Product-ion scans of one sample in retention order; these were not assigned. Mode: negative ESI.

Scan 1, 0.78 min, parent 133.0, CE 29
132.7 <100%>  114.8 <25%>  88.8 <3%>  113.8 <3%>  87.8 <2%>  86.8 <2%>

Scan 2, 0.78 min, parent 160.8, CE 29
116.9 <100%>

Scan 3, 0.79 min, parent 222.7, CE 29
178.5 <100%>  160.0 <24%>  121.9 <21%>  223.0 <16%>  205.0 <6%>  222.4 <5%>  203.9 <4%>  185.9 <3%>  179.1 <3%>  177.0 <3%>  185.1 <2%>

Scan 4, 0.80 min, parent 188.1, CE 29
141.9 <100%>  143.9 <19%>  169.9 <11%>  142.9 <6%>

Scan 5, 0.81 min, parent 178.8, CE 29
134.7 <100%>  161.0 <21%>  142.8 <14%>  88.8 <8%>  118.9 <8%>  130.8 <4%>  160.4 <3%>  112.9 <3%>  148.8 <3%>  86.9 <2%>

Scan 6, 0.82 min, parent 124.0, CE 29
61.7 <100%>  79.5 <77%>  123.8 <8%>  104.9 <3%>

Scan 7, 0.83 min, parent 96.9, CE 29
96.8 <100%>  52.7 <2%>

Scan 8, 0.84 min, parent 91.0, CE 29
90.7 <100%>  89.0 <1%>  70.9 <1%>  76.9 <1%>

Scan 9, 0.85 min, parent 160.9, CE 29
116.8 <100%>

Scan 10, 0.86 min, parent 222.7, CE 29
178.6 <100%>  222.9 <14%>  121.8 <10%>  205.1 <6%>  208.9 <3%>  160.0 <2%>  210.8 <2%>  204.4 <2%>

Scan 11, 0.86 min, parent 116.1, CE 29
115.9 <100%>  115.1 <14%>

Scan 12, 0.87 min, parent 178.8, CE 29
134.8 <100%>  160.7 <14%>  142.8 <9%>  88.9 <5%>  118.9 <4%>

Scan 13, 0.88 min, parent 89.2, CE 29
88.8 <100%>  88.0 <12%>

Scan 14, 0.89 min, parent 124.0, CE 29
61.8 <100%>  79.5 <85%>  123.8 <10%>  104.9 <4%>

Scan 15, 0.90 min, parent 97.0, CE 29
96.7 <100%>  52.7 <3%>

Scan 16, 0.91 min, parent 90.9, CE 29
90.8 <100%>  61.0 <1%>

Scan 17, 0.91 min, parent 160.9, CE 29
116.8 <100%>  100.8 <3%>  130.9 <2%>

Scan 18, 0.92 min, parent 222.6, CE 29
178.7 <100%>  223.0 <23%>  178.1 <17%>  208.9 <12%>  205.0 <11%>  121.9 <7%>  204.0 <6%>  210.0 <5%>  177.1 <5%>  210.9 <4%>  200.0 <3%>  160.9 <3%>  222.3 <3%>

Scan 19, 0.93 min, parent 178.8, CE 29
134.7 <100%>  160.9 <13%>  142.8 <7%>  118.9 <4%>  88.9 <4%>

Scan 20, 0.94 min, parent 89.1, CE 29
88.8 <100%>  87.9 <17%>

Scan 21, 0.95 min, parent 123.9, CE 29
61.6 <100%>  79.7 <87%>  124.0 <18%>  104.9 <4%>  104.1 <4%>  78.3 <3%>

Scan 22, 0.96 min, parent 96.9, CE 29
96.7 <100%>  52.8 <2%>

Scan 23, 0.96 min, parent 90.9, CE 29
90.8 <100%>  77.0 <1%>  70.9 <1%>  73.0 <1%>

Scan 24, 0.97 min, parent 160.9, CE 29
116.8 <100%>  132.8 <4%>  130.9 <4%>  100.7 <3%>  161.1 <3%>

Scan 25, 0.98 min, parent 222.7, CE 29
178.7 <100%>  222.9 <16%>  204.8 <9%>  208.9 <3%>

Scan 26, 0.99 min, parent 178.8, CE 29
134.7 <100%>  160.9 <10%>  142.8 <4%>  88.8 <3%>  118.9 <2%>

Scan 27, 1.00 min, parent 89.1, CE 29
88.9 <100%>  87.8 <18%>

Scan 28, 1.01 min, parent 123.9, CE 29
61.8 <100%>  79.8 <50%>  79.2 <33%>  123.9 <17%>  104.9 <5%>

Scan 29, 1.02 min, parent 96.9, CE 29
96.7 <100%>  52.7 <3%>

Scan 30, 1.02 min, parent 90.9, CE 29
90.9 <100%>  89.9 <9%>

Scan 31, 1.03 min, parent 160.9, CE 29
116.8 <100%>  160.8 <4%>  132.8 <4%>  130.6 <4%>  100.9 <3%>  143.0 <2%>

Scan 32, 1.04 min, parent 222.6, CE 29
178.6 <100%>  222.8 <15%>  205.0 <8%>  121.9 <4%>  161.0 <4%>  167.9 <3%>  179.4 <3%>  161.9 <2%>  211.0 <2%>  203.1 <2%>  147.0 <2%>  221.0 <2%>  163.0 <2%>

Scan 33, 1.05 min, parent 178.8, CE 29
134.8 <100%>  161.0 <12%>  143.0 <5%>  118.8 <3%>  90.8 <3%>  88.8 <3%>

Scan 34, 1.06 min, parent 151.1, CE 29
151.0 <100%>  99.8 <4%>

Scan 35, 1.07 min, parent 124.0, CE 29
61.7 <100%>  79.7 <76%>  123.8 <19%>  78.8 <11%>  104.9 <7%>  104.0 <4%>

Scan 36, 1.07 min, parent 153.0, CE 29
152.9 <100%>  51.6 <43%>  50.7 <20%>  99.8 <10%>  100.7 <7%>  108.9 <2%>  135.0 <1%>  132.8 <1%>  124.9 <1%>  134.0 <1%>

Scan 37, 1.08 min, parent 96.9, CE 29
96.7 <100%>  52.7 <2%>

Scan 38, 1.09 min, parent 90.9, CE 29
90.7 <100%>  73.0 <1%>

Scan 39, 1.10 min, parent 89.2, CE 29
72.9 <100%>

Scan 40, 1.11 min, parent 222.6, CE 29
178.9 <100%>  178.1 <28%>  222.9 <17%>  204.8 <10%>  209.2 <5%>  190.8 <3%>  157.0 <3%>  100.6 <2%>  149.0 <2%>  160.9 <2%>  137.9 <2%>

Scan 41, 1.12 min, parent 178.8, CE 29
134.9 <100%>  160.9 <12%>  142.9 <7%>  88.7 <4%>  118.8 <2%>

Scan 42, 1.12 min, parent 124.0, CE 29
61.6 <100%>  79.8 <55%>  123.9 <20%>  79.1 <17%>  104.9 <5%>

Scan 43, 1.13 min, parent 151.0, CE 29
150.9 <100%>  99.9 <16%>  121.8 <9%>  132.8 <7%>  99.1 <4%>  135.7 <3%>  106.9 <3%>  100.8 <2%>  118.8 <2%>  107.8 <1%>  131.1 <1%>  134.1 <1%>

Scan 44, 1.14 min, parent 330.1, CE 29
270.0 <100%>  271.1 <10%>  226.0 <9%>  159.0 <4%>  197.9 <4%>  242.0 <4%>  156.8 <4%>  286.1 <2%>

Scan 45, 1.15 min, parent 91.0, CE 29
90.7 <100%>  72.0 <1%>

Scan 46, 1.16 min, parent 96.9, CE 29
96.6 <100%>  52.8 <2%>

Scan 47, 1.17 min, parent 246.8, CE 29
203.0 <100%>  161.0 <40%>

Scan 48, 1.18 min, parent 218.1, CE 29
120.8 <100%>

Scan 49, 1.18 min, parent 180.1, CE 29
162.9 <100%>  179.9 <37%>  118.8 <12%>  135.8 <12%>  92.9 <11%>  164.0 <9%>  134.8 <6%>  160.9 <3%>

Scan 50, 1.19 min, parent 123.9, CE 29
61.8 <100%>  79.7 <70%>  123.9 <15%>  79.0 <15%>  105.0 <4%>  104.0 <3%>

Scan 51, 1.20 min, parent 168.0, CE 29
123.9 <100%>  147.9 <56%>  148.9 <3%>

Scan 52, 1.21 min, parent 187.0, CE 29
125.0 <100%>  126.0 <8%>  169.0 <7%>  187.0 <3%>

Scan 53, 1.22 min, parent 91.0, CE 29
90.7 <100%>  89.7 <8%>

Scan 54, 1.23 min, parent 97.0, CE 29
96.7 <100%>  52.7 <4%>

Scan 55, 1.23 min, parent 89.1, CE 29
70.9 <100%>

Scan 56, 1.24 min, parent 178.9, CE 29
163.0 <100%>  134.6 <99%>  160.9 <21%>  118.9 <19%>  135.9 <15%>  142.9 <10%>  92.7 <9%>  88.8 <8%>  86.8 <5%>  131.0 <4%>  162.1 <2%>  116.9 <2%>

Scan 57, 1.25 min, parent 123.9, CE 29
61.7 <100%>  79.6 <74%>  123.7 <22%>  104.8 <6%>  91.9 <4%>  103.9 <4%>

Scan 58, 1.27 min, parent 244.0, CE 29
225.9 <100%>  117.9 <69%>  163.9 <67%>  95.8 <47%>  227.0 <15%>  197.8 <11%>  161.9 <8%>  118.8 <6%>  181.8 <5%>  164.9 <4%>  80.8 <4%>  199.8 <3%>  79.8 <3%>  109.8 <3%>  96.8 <2%>  108.7 <2%>

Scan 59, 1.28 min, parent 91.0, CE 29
90.8 <100%>  71.9 <1%>  72.9 <1%>

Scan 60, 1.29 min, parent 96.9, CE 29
96.8 <100%>  52.7 <4%>

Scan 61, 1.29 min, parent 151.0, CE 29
151.0 <100%>  132.9 <22%>  99.8 <20%>  121.8 <12%>  106.9 <12%>  130.8 <6%>  132.1 <4%>  118.8 <4%>  98.9 <4%>  133.9 <2%>  107.8 <2%>  135.8 <2%>  123.9 <2%>  88.9 <1%>  112.9 <1%>

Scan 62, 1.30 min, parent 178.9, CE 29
134.7 <100%>  160.9 <20%>  143.0 <13%>  88.9 <7%>  163.0 <5%>  118.9 <5%>  130.8 <3%>  86.8 <3%>  106.6 <2%>

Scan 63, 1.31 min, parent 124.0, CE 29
61.6 <100%>  79.6 <79%>  123.8 <19%>  104.8 <9%>  106.0 <3%>  103.9 <3%>

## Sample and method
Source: Nicotiana tabacum
Material: leaf
Strain: White Burley
Method: LC-MS negative ion mode, Thermo LTQ
Study: M-CMV infected Nicotiana tabacum
